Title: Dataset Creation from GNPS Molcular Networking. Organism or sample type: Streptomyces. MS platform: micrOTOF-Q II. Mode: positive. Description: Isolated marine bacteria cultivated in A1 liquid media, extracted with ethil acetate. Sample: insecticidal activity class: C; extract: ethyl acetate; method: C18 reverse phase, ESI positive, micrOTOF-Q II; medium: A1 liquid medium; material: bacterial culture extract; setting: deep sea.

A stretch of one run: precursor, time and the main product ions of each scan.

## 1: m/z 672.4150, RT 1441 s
105.0686 = 100%
106.0702 = 9%
121.0627 = 18%
133.0835 = 7%
147.0844 = 7%
269.1513 = 6%
327.1875 = 6%
373.2218 = 17%
374.2182 = 10%
417.2339 = 4%
445.2560 = 5%
447.2495 = 7%
507.2944 = 6%
533.1785 = 5%
551.3203 = 67%
552.3204 = 16%
553.3214 = 5%
611.3678 = 5%
655.3820 = 95%
656.3853 = 42%
657.4044 = 8%
672.4065 = 89%

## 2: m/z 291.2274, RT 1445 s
92.0554 = 44%
104.0439 = 57%
105.0669 = 83%
106.0801 = 54%
109.0906 = 64%
110.0563 = 44%
113.0054 = 55%
113.0952 = 22%
115.9586 = 56%
123.9393 = 12%
130.0578 = 69%
133.1011 = 46%
135.1223 = 45%
143.0627 = 49%
175.1538 = 61%
245.1255 = 39%
259.1200 = 17%
260.1630 = 100%
289.2184 = 44%
289.3170 = 20%

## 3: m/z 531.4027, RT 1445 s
105.0674 = 3%
126.0532 = 3%
277.2159 = 4%
278.1081 = 4%
293.0964 = 4%
314.3156 = 3%
384.2602 = 3%
394.2205 = 5%
395.2219 = 3%
398.1759 = 3%
403.2408 = 4%
416.2219 = 4%
417.2307 = 3%
457.2964 = 3%
468.3416 = 3%
494.3504 = 4%
496.3333 = 4%
515.3593 = 4%
516.3431 = 6%
528.3723 = 3%
529.3392 = 11%
531.3966 = 100%

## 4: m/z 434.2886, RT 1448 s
93.0693 = 16%
95.0792 = 37%
107.0784 = 43%
110.0661 = 15%
118.0609 = 19%
121.1031 = 22%
132.0392 = 31%
146.0578 = 100%
148.0335 = 17%
256.1729 = 16%
300.2041 = 19%
305.2690 = 21%
338.1867 = 16%
358.2412 = 53%
359.2573 = 21%
376.0957 = 18%
376.2432 = 38%
398.2926 = 17%
399.1779 = 16%
400.2878 = 21%
401.3233 = 15%
414.2325 = 30%

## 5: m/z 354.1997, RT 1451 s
95.0763 = 5%
104.0480 = 4%
105.0667 = 6%
106.0655 = 6%
107.0853 = 4%
117.0710 = 3%
132.0452 = 19%
133.0488 = 3%
146.0601 = 4%
150.0515 = 6%
336.1960 = 67%
337.1960 = 16%
354.2036 = 100%

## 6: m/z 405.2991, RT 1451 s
91.0480 = 1%
93.0652 = 2%
105.0697 = 5%
109.0980 = 3%
115.0545 = 1%
119.0735 = 1%
132.0463 = 1%
150.0564 = 1%
271.1018 = 2%
272.0812 = 1%
279.1968 = 1%
289.1068 = 2%
290.0998 = 1%
303.1624 = 1%
327.2247 = 1%
351.2944 = 1%
354.2365 = 2%
379.1188 = 1%
386.2674 = 2%
389.2442 = 1%
403.2761 = 6%
405.2964 = 100%

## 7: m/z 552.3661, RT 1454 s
97.0961 = 12%
102.0874 = 23%
105.0716 = 5%
116.0692 = 100%
245.1493 = 14%
280.2272 = 15%
290.2101 = 19%
308.2217 = 68%
309.2178 = 12%

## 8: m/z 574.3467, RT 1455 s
97.0919 = 2%
119.0798 = 3%
121.0960 = 2%
277.2129 = 15%
278.2141 = 3%
291.1379 = 2%
303.2223 = 2%
305.2390 = 2%
321.2399 = 8%
359.1950 = 2%
409.2987 = 2%
415.2274 = 4%
447.2600 = 9%
459.2684 = 3%
471.3259 = 3%
477.3047 = 2%
478.2990 = 2%
479.3881 = 8%
557.3450 = 3%
559.3859 = 34%
560.3871 = 10%
574.3449 = 100%

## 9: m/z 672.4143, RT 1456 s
105.0681 = 100%
106.0706 = 6%
121.0613 = 8%
133.0850 = 6%
269.1556 = 5%
329.1873 = 5%
373.2138 = 16%
447.2558 = 9%
551.3204 = 64%
552.3242 = 23%
655.3826 = 66%
656.3874 = 28%
657.3910 = 6%
672.4091 = 66%

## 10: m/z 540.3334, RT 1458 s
103.0551 = 9%
105.0695 = 100%
106.0709 = 6%
112.0845 = 5%
121.0700 = 5%
129.0708 = 5%
292.0555 = 8%
313.1736 = 5%
315.1821 = 80%
316.1825 = 7%
359.1945 = 4%
399.2530 = 5%
419.2395 = 86%
420.2519 = 17%
421.2469 = 7%
522.3747 = 7%
523.3021 = 24%
524.2974 = 12%
537.3436 = 11%
538.3486 = 12%
540.3261 = 27%

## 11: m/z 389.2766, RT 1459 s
95.0809 = 9%
105.0699 = 14%
107.0874 = 13%
109.0924 = 5%
121.0974 = 5%
123.0980 = 4%
132.0480 = 8%
133.1004 = 9%
135.1165 = 10%
145.0988 = 4%
329.2448 = 100%
330.2484 = 16%
331.2750 = 5%
343.1077 = 4%
353.2675 = 7%
354.2793 = 5%
370.2247 = 6%
371.2954 = 16%
372.2972 = 8%
373.1820 = 5%
387.2852 = 93%

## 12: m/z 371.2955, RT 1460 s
91.0501 = 10%
95.0810 = 11%
104.0518 = 9%
105.0657 = 25%
107.0873 = 17%
109.0997 = 11%
119.0829 = 18%
120.0392 = 6%
121.1017 = 10%
123.1099 = 8%
132.0445 = 65%
133.0434 = 5%
133.1055 = 5%
150.0541 = 35%
336.2263 = 7%
354.2415 = 100%
355.2445 = 23%
369.3919 = 6%
